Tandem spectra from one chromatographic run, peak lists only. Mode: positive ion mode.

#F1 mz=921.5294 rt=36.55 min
252.2029 [60], 266.0008 [26], 272.1955 [24], 272.8429 [54], 273.0529 [39], 273.2484 [20], 273.8173 [67], 284.0778 [34], 286.3294 [18], 329.4086 [36], 383.8861 [21], 448.3626 [40], 488.3326 [21], 501.8783 [19], 541.3820 [22], 547.6169 [21], 625.2188 [990], 626.2220 [368], 643.2291 [831], 644.2322 [276], 645.2225 [63], 645.6398 [49], 651.8425 [29], 678.3090 [17], 750.0270 [21], 776.4570 [19], 788.7355 [26], 839.2071 [19], 842.0097 [24], 852.3112 [26], 884.5784 [21], 903.5142 [999], 904.5171 [564], 905.5136 [31]

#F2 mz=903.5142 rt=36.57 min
252.1656 [22], 252.1922 [36], 265.9703 [27], 266.0260 [30], 273.8172 [200], 284.0777 [44], 329.3948 [31], 339.9591 [23], 373.1822 [22], 428.4193 [25], 448.3424 [45], 535.1815 [18], 572.2965 [24], 625.2186 [999], 626.2224 [115], 635.7175 [21], 645.6099 [37], 651.8441 [29], 756.2078 [23], 800.6581 [20], 881.9216 [20], 885.8333 [21]

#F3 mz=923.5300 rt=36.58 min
242.2560 [29], 252.1978 [57], 252.7592 [36], 255.9810 [27], 264.1031 [56], 265.9762 [41], 271.1255 [28], 271.2888 [33], 273.8173 [322], 284.0769 [40], 329.4011 [36], 366.6959 [27], 373.1838 [39], 388.0802 [33], 401.3537 [29], 448.3498 [77], 526.3075 [31], 546.8054 [29], 547.7227 [27], 571.7137 [39], 582.5062 [38], 625.2184 [300], 626.2225 [601], 627.2172 [476], 643.2291 [222], 644.2325 [466], 645.2273 [351], 645.6220 [90], 651.8427 [55], 754.7211 [31], 788.7288 [41], 817.5878 [38], 851.5523 [32], 904.5178 [999], 905.5145 [631], 907.3694 [34]

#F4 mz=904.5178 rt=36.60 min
244.9445 [54], 252.2031 [89], 264.1022 [83], 265.9360 [64], 273.8172 [567], 284.0771 [95], 304.1665 [54], 326.8962 [60], 329.4066 [79], 448.3606 [97], 625.2190 [611], 626.2221 [999], 627.2174 [314], 645.6398 [108], 766.1196 [58], 773.3713 [53], 831.5457 [52], 895.9577 [54]

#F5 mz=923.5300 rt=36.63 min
240.9606 [31], 252.2050 [30], 264.1047 [55], 273.8174 [317], 274.1577 [26], 284.0773 [58], 298.2656 [36], 358.8586 [26], 448.3484 [47], 518.2969 [31], 529.6205 [30], 532.7966 [32], 625.2187 [298], 626.2220 [605], 627.2167 [474], 643.2292 [213], 644.2326 [490], 645.2275 [349], 645.6204 [41], 645.6660 [35], 651.8129 [38], 688.8533 [29], 724.4733 [31], 725.7375 [31], 736.9008 [29], 802.2690 [29], 902.5019 [33], 904.5186 [999], 905.5145 [661], 906.5215 [35]

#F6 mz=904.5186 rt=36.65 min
264.1042 [97], 273.8175 [488], 284.0782 [90], 302.2944 [53], 373.2108 [40], 398.6942 [40], 448.2072 [45], 448.3444 [80], 470.3479 [44], 491.3735 [42], 498.5013 [46], 577.5638 [48], 625.2186 [478], 626.2218 [999], 627.2152 [262], 645.6136 [112], 651.8500 [67], 756.2642 [62], 806.1306 [53], 817.6136 [52], 834.5361 [53], 891.2382 [52]

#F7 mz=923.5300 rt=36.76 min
252.1838 [44], 264.1035 [38], 266.0257 [41], 270.2989 [33], 273.8175 [305], 284.0774 [42], 290.1191 [33], 329.3844 [41], 369.8525 [32], 392.7552 [33], 448.3269 [50], 527.9954 [32], 599.9938 [29], 610.5247 [33], 625.2196 [310], 626.2233 [597], 627.2169 [430], 631.4094 [33], 641.5151 [47], 643.2304 [210], 644.2333 [435], 645.2275 [302], 645.5941 [56], 701.8234 [29], 817.6074 [35], 861.7075 [27], 904.5186 [999], 905.5157 [619]

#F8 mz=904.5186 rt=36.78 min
264.1035 [73], 266.0488 [57], 273.8173 [583], 284.0771 [125], 297.0180 [62], 311.9638 [55], 329.3934 [88], 338.1816 [46], 373.1959 [50], 419.4318 [56], 448.3397 [72], 448.9504 [63], 595.9142 [66], 625.2182 [511], 626.2227 [999], 627.2149 [233], 645.6104 [128], 651.8533 [92], 765.9548 [71], 779.8171 [56], 817.5942 [66], 890.2004 [60], 902.2086 [61]

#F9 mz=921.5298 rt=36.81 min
251.7939 [22], 252.1800 [31], 257.9079 [20], 266.0169 [25], 273.8173 [226], 284.0769 [33], 313.0825 [23], 317.8513 [20], 326.0320 [20], 433.9996 [27], 448.3238 [46], 450.4161 [19], 547.7374 [28], 571.2912 [22], 571.8719 [24], 625.2191 [999], 626.2197 [68], 642.7634 [24], 643.2296 [757], 643.7967 [24], 644.2318 [51], 645.5889 [56], 660.4045 [19], 756.2254 [24], 807.3151 [21], 830.5327 [25], 834.1970 [18], 839.9753 [23], 902.3274 [25], 903.5143 [999], 904.5162 [93]

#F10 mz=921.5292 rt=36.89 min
272.1261 [28], 272.3303 [25], 272.7360 [25], 272.7796 [37], 272.8792 [32], 273.0510 [44], 273.8177 [59], 284.0762 [44], 308.6672 [29], 341.1433 [28], 387.7937 [24], 392.9022 [24], 448.3585 [43], 479.2174 [24], 556.5638 [22], 613.2321 [24], 625.2189 [999], 626.2202 [61], 626.8260 [21], 643.2295 [734], 644.2325 [97], 645.6311 [71], 645.7823 [30], 651.8501 [41], 656.7274 [24], 684.0490 [26], 806.1445 [31], 842.0082 [32], 895.4549 [29], 903.5146 [999], 904.5196 [118], 912.4976 [24]

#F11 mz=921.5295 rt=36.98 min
252.1894 [33], 265.9285 [22], 265.9425 [23], 273.8172 [234], 277.6956 [27], 284.0775 [60], 308.1109 [22], 345.2334 [20], 352.6837 [22], 390.2216 [21], 392.7877 [24], 448.3365 [46], 479.8706 [24], 606.2482 [32], 625.2187 [999], 626.2215 [59], 643.2291 [681], 644.2363 [69], 645.6063 [47], 651.8369 [31], 666.8196 [23], 667.2016 [24], 715.1935 [23], 725.4147 [24], 746.3569 [26], 785.5287 [25], 848.5955 [27], 866.8993 [25], 903.5143 [935], 904.5184 [106]

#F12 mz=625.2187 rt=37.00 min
213.7661 [58], 232.0618 [54], 252.1854 [97], 266.1701 [60], 271.7235 [58], 271.9201 [65], 272.6993 [80], 272.7689 [61], 273.0140 [64], 273.0497 [134], 273.1762 [57], 273.8173 [207], 284.0770 [146], 327.1150 [56], 329.3857 [94], 373.1660 [69], 424.7130 [67], 437.3871 [69], 446.0998 [77], 448.3286 [91], 524.3406 [69], 549.2041 [251], 565.1978 [999], 575.1823 [172], 593.1918 [545], 617.2657 [59]

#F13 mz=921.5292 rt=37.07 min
252.1860 [45], 273.0929 [20], 273.8173 [226], 276.9171 [22], 284.0774 [35], 329.3873 [50], 359.4344 [21], 384.3531 [29], 407.0995 [19], 442.7873 [24], 448.3303 [50], 504.8563 [22], 625.2187 [924], 625.8951 [30], 626.2225 [44], 643.2290 [670], 644.2319 [91], 645.6008 [57], 903.5142 [999], 904.5164 [125]

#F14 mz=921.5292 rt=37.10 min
243.1522 [19], 252.1898 [31], 257.1664 [21], 263.7651 [22], 264.1042 [31], 265.7784 [28], 265.8847 [21], 273.0539 [21], 273.8170 [221], 359.1458 [20], 363.8705 [20], 448.3358 [40], 449.1133 [22], 463.4802 [23], 466.0139 [24], 478.5524 [18], 540.7604 [20], 577.0299 [22], 625.2186 [907], 626.2215 [327], 643.2292 [729], 644.2316 [251], 645.2297 [51], 645.6044 [42], 651.8730 [37], 668.1648 [22], 698.5608 [25], 842.0278 [26], 900.0287 [23], 903.5144 [999], 904.5170 [559], 905.5151 [30]

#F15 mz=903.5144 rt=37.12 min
252.1904 [35], 273.7295 [24], 273.8170 [215], 273.9087 [23], 274.0804 [22], 307.9965 [24], 329.3913 [30], 399.2476 [25], 448.3371 [38], 488.5200 [22], 491.0489 [22], 524.6661 [23], 524.6926 [22], 537.4697 [26], 545.7474 [27], 547.7207 [25], 625.2183 [999], 626.2232 [125], 644.4426 [23], 645.6046 [63], 712.9307 [25], 758.4849 [25], 780.5909 [22], 787.4563 [24], 806.1496 [42], 817.5829 [25], 820.9202 [23], 824.2825 [25]

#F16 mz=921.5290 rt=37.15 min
251.7197 [23], 252.1868 [40], 273.8174 [232], 284.0764 [37], 303.1938 [24], 329.3853 [40], 334.9444 [23], 367.2592 [31], 438.1167 [21], 448.3289 [34], 454.7474 [24], 464.8378 [23], 477.0596 [21], 499.4059 [21], 554.1917 [24], 624.0734 [24], 625.2194 [999], 625.4668 [24], 626.2214 [62], 643.2300 [743], 644.2330 [84], 645.5972 [47], 650.4332 [21], 651.8470 [26], 685.8829 [22], 700.4020 [21], 772.3557 [26], 807.5953 [27], 903.5153 [969], 904.5129 [91], 904.6903 [24], 917.5278 [21]

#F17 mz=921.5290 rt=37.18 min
252.1781 [46], 264.1035 [36], 266.0549 [29], 273.8177 [208], 284.0773 [36], 314.8722 [20], 329.3751 [39], 402.0953 [20], 430.9776 [23], 439.7081 [18], 448.3149 [37], 486.7632 [21], 552.0367 [22], 583.2062 [20], 625.2195 [989], 626.2227 [330], 639.4886 [28], 643.2300 [729], 644.2327 [222], 645.2289 [49], 645.5726 [50], 651.8549 [37], 746.4454 [26], 817.6014 [30], 835.6374 [21], 903.5153 [999], 904.5182 [575], 905.5073 [30]

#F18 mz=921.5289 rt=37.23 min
252.1712 [33], 256.2772 [21], 264.1051 [22], 265.7924 [20], 266.0817 [22], 273.8175 [193], 318.7265 [19], 329.3665 [36], 376.2888 [16], 403.1803 [19], 423.8054 [20], 448.3034 [49], 458.4443 [18], 558.7224 [18], 596.8607 [18], 624.9758 [22], 625.2194 [919], 626.2224 [292], 643.2297 [778], 644.2333 [230], 645.2287 [52], 645.5589 [42], 651.8589 [31], 701.2279 [20], 806.1654 [22], 817.5694 [32], 839.6896 [20], 903.5151 [999], 904.5185 [551], 905.5194 [34]

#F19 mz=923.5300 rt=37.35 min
264.1036 [49], 273.8172 [335], 277.3341 [33], 282.0333 [30], 284.0782 [59], 285.7486 [32], 313.8119 [32], 329.4022 [41], 355.8471 [31], 402.4201 [31], 448.3167 [46], 448.3467 [52], 466.3126 [30], 495.1691 [28], 547.7347 [39], 554.0541 [34], 560.5735 [34], 625.2177 [330], 626.2226 [546], 627.2160 [429], 643.2298 [190], 644.2325 [470], 645.2280 [383], 645.6207 [72], 747.1381 [34], 788.7659 [31], 788.7891 [31], 806.1769 [42], 833.3160 [34], 840.9518 [32], 842.0419 [45], 874.9575 [34], 904.5186 [999], 905.5146 [630]

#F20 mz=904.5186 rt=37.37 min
252.1848 [74], 265.8665 [75], 273.8174 [642], 275.2792 [58], 329.3832 [104], 337.8390 [56], 380.0919 [59], 438.3613 [69], 442.8518 [78], 448.3278 [97], 500.7910 [59], 502.4374 [51], 523.9511 [57], 547.7303 [83], 614.2087 [57], 625.2200 [559], 626.2222 [999], 627.2169 [382], 645.5872 [98], 788.7283 [74], 794.0458 [53], 825.2283 [62], 834.5227 [53], 842.0322 [79]

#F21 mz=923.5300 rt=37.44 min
252.1925 [61], 273.8173 [399], 284.0775 [66], 295.1278 [37], 299.0205 [47], 312.8685 [39], 388.8350 [41], 394.9393 [39], 448.3411 [84], 482.3647 [40], 597.6382 [42], 616.8638 [39], 625.2193 [316], 626.2218 [670], 627.2159 [486], 631.0406 [39], 631.0735 [38], 643.2287 [248], 644.2321 [558], 645.2264 [357], 645.6099 [81], 646.2328 [54], 651.8627 [64], 777.8784 [45], 842.0580 [47], 904.5164 [999], 905.5145 [630], 906.5129 [48]

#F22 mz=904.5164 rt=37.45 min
252.1936 [75], 264.1022 [104], 273.8174 [604], 284.0771 [81], 314.6758 [55], 329.3951 [89], 448.3385 [91], 502.4497 [55], 591.4306 [56], 618.7238 [67], 622.9125 [55], 625.2188 [566], 626.2217 [999], 627.2168 [327], 645.6092 [134], 660.7335 [56], 686.9436 [59], 748.1805 [70], 842.0066 [77]

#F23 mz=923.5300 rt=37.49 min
252.2006 [53], 264.1032 [54], 272.8452 [36], 273.8175 [339], 284.0778 [75], 329.4053 [58], 354.1943 [40], 373.1708 [45], 375.2568 [32], 387.9155 [38], 405.4965 [37], 413.1426 [40], 427.4209 [29], 439.1173 [36], 440.8092 [34], 441.3074 [38], 448.3545 [74], 451.3538 [39], 507.2232 [41], 579.5479 [40], 591.4120 [45], 625.2184 [285], 626.2230 [566], 627.2167 [430], 643.2305 [248], 644.2324 [522], 645.2281 [338], 645.6312 [88], 746.3767 [39], 865.2192 [40], 904.5174 [999], 905.5167 [645], 917.5580 [37]

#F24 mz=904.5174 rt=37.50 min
239.0872 [57], 252.2058 [85], 273.8176 [643], 284.0755 [77], 339.1813 [69], 341.1283 [57], 401.3655 [54], 448.3613 [110], 477.2605 [72], 501.5240 [60], 510.4906 [57], 534.7692 [70], 549.5322 [63], 581.4343 [63], 611.3307 [62], 625.2189 [422], 626.2221 [999], 627.2169 [266], 645.6318 [96], 650.5029 [59], 713.1609 [61], 746.2748 [83], 788.7131 [69], 842.0579 [76], 888.0878 [62]

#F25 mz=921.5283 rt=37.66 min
252.1913 [63], 264.1043 [49], 273.8175 [298], 284.0783 [65], 301.9625 [32], 329.3940 [55], 335.9388 [31], 350.9407 [28], 363.1986 [27], 372.1876 [33], 390.3695 [31], 393.1101 [38], 448.3366 [67], 504.0356 [33], 570.0818 [31], 572.8520 [31], 610.9462 [29], 616.8618 [33], 622.0644 [29], 625.2193 [973], 626.2221 [65], 643.2295 [760], 644.2340 [108], 645.6090 [55], 651.8651 [36], 784.0763 [29], 793.2842 [27], 842.0214 [37], 868.3316 [29], 903.5151 [999], 904.5131 [128]

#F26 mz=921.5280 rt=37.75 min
252.1899 [51], 264.0320 [39], 264.1052 [55], 266.1281 [41], 273.8177 [427], 284.0785 [81], 293.9022 [45], 329.3922 [58], 358.2277 [38], 370.2878 [43], 383.2577 [40], 390.1327 [40], 431.7142 [46], 448.3403 [80], 473.9330 [50], 475.3332 [43], 546.8206 [42], 596.4373 [47], 617.6276 [37], 625.2191 [960], 626.2232 [84], 642.2194 [59], 643.2303 [780], 644.2346 [136], 645.6062 [79], 751.9013 [43], 817.6057 [74], 903.5145 [999], 904.5137 [179], 914.9137 [53]

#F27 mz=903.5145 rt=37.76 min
252.1893 [86], 264.1031 [68], 273.8175 [539], 273.9467 [55], 284.0782 [113], 328.8198 [53], 329.3907 [79], 354.2307 [48], 395.9062 [55], 448.3386 [140], 488.5913 [53], 516.3592 [52], 547.7299 [80], 563.2200 [54], 574.6578 [45], 592.6638 [61], 599.2832 [51], 625.2191 [999], 645.6061 [107], 655.6595 [52], 711.8914 [60], 731.3196 [61], 786.1190 [53], 817.5942 [82], 820.5509 [49]

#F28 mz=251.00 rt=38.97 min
69.0980 [19], 98.9843 [753], 123.8997 [18], 170.0332 [19], 174.9922 [999], 195.8548 [19], 211.9661 [21], 217.9641 [19], 235.0011 [26], 241.0965 [21], 246.1265 [17]

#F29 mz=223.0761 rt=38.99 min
61.0566 [13], 66.0850 [13], 76.9208 [11], 89.0326 [13], 95.9348 [12], 135.0236 [20], 137.0390 [910], 149.0234 [116], 160.0549 [183], 160.9766 [72], 162.8626 [17], 172.8546 [14], 177.0338 [51], 177.0548 [288], 177.0702 [999], 183.0340 [15], 196.1333 [16], 199.2177 [12], 200.9724 [30], 207.0877 [13], 218.0967 [80]

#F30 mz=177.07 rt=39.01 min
67.8999 [10], 74.0806 [11], 76.8771 [11], 117.8505 [13], 129.9265 [11], 137.0389 [999], 142.1095 [10], 149.0234 [229], 160.0549 [169], 177.0700 [60]

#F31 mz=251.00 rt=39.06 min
55.0648 [16], 57.9549 [17], 60.0246 [22], 93.0868 [23], 98.9842 [750], 114.9296 [21], 174.9920 [999], 178.0500 [18], 199.2470 [30], 249.2891 [19]

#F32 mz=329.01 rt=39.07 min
98.9843 [133], 174.9920 [333], 175.9957 [16], 176.9891 [144], 240.1966 [10], 251.0000 [517], 252.0033 [65], 252.1768 [10], 252.9969 [999], 253.1714 [17], 259.9334 [11], 264.1043 [13], 273.8179 [86], 284.0793 [17], 306.1116 [11]

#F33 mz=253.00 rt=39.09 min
57.0330 [35], 71.0270 [34], 83.0913 [30], 87.9670 [33], 96.9259 [32], 98.9842 [999], 106.1382 [33], 111.0330 [33], 171.9277 [33], 174.9921 [666], 176.9891 [641], 180.8448 [32], 186.9781 [42], 199.2469 [53], 204.0502 [35], 218.0395 [36]

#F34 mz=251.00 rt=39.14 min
57.0038 [15], 58.9891 [19], 60.9156 [22], 63.0476 [16], 68.9556 [17], 74.0982 [20], 81.0334 [17], 98.9843 [692], 116.9946 [23], 128.8372 [15], 155.1216 [18], 174.9922 [999], 186.1874 [19], 199.2441 [24], 212.9472 [19]

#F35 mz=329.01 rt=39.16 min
98.9842 [136], 174.9920 [315], 175.9955 [12], 176.9890 [166], 250.9999 [522], 252.0032 [67], 252.1646 [18], 252.9969 [999], 253.1721 [14], 264.1035 [11], 273.8181 [84], 284.0779 [15]

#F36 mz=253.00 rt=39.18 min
72.9576 [32], 98.9843 [999], 104.9388 [29], 104.9931 [30], 131.1479 [26], 137.1198 [34], 174.9922 [671], 176.9892 [636], 185.0257 [37], 199.2362 [51], 203.8380 [28], 207.8538 [31], 213.9228 [28], 230.2718 [32], 233.1327 [34], 247.1075 [33]

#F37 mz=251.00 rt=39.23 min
63.0232 [19], 65.9333 [17], 82.0659 [14], 82.9018 [16], 98.9843 [697], 117.8757 [19], 174.9921 [999], 185.8739 [17], 217.9397 [16], 239.0509 [15], 243.8320 [17]

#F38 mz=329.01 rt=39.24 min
98.9842 [141], 174.9920 [353], 175.9954 [13], 176.9890 [159], 199.2336 [11], 250.9999 [584], 252.0033 [77], 252.1564 [14], 252.9968 [999], 253.2885 [10], 264.1049 [14], 273.8180 [85], 284.0771 [16], 306.1128 [13]

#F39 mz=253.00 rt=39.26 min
64.9414 [35], 73.0650 [30], 82.0983 [32], 84.9497 [31], 89.0414 [37], 95.0645 [35], 98.9843 [999], 101.0969 [32], 107.0966 [33], 109.0322 [30], 113.1365 [37], 121.1471 [33], 128.0708 [36], 147.8861 [32], 148.8076 [34], 152.1158 [37], 152.1190 [37], 162.1667 [35], 163.9784 [34], 174.9921 [696], 176.9891 [672], 177.1953 [34], 182.1935 [34], 199.2311 [64], 234.9993 [34]

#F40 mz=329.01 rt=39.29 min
98.9843 [137], 174.9921 [327], 175.9956 [12], 176.9892 [160], 251.0000 [508], 252.0035 [70], 252.9970 [999], 253.1722 [13], 264.1053 [17], 273.8181 [91], 284.0784 [16]

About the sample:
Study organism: Bacteria
Acquired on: LTQ Orbitrap
Study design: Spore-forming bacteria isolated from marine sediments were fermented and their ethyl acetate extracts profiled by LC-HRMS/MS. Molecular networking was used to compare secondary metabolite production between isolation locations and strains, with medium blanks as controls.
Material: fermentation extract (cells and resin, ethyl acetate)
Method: LTQ Orbitrap positive mode
Medium: ISP-2 broth with sea salt
Strain: isolate KP048
Data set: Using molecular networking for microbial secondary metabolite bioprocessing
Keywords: Actinomycetes, Bacillus
Accession: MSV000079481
